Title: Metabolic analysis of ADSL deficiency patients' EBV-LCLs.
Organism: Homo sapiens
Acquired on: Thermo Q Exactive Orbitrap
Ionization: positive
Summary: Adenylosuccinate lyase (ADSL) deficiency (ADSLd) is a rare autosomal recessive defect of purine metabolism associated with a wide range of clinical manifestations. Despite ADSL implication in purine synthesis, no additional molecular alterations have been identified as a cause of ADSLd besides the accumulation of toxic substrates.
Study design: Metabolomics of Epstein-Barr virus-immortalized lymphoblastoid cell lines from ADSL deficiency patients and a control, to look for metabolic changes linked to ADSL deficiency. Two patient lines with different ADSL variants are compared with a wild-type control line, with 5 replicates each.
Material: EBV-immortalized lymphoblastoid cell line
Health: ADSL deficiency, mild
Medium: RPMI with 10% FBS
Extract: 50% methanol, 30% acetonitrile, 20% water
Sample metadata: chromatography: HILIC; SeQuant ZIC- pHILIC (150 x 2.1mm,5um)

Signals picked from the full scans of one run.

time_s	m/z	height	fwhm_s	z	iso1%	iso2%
145	276.196	1.9e5	42	-	-	-
145	358.050	9.8e4	10	-	-	-
145	296.918	8.5e4	12	-	-	-
146	190.957	1.1e5	26	-	-	-
147	188.958	1.2e5	29	-	-	-
149	540.447	1.1e5	25	-	-	-
150	208.108	3.4e5	15	-	-	-
150	570.457	8.3e4	25	-	-	-
150	250.119	7.9e4	8	-	-	-
150	235.169	7.3e4	10	-	-	-
151	434.313	8.6e5	12	-	-	-
151	461.349	6.2e5	12	1	33	-
151	251.185	6.0e5	289	1	14	-
151	405.200	5.6e5	31	1	25	-
151	215.125	4.0e5	10	-	-	-
151	207.159	3.8e5	14	-	-	-
151	332.185	3.5e5	39	1	29	-
151	273.167	3.3e5	15	-	-	-
151	120.102	3.2e5	20	-	-	-
151	335.158	3.0e5	12	-	-	-
151	408.368	2.9e5	53	-	-	-
151	398.242	2.9e5	8	-	-	-
151	98.071	2.8e5	12	-	-	-
151	125.107	2.7e5	27	-	-	-
151	354.285	2.7e5	34	-	-	-
151	496.421	1.9e5	68	-	-	-
151	223.169	1.7e5	9	-	-	-
151	229.141	1.6e5	12	-	-	-
151	479.359	1.4e5	4	-	-	-
151	235.154	1.3e5	32	-	-	-
151	288.253	1.3e5	66	-	-	-
151	365.207	1.3e5	37	-	-	-
151	242.158	1.2e5	26	-	-	-
151	374.244	1.1e5	8	-	-	-
151	432.297	1.1e5	8	-	-	-
151	117.091	1.1e5	25	-	-	-
151	414.260	1.1e5	14	-	-	-
151	283.175	1.1e5	30	-	-	-
151	257.136	1.0e5	9	-	-	-
151	414.215	1.0e5	6	-	-	-
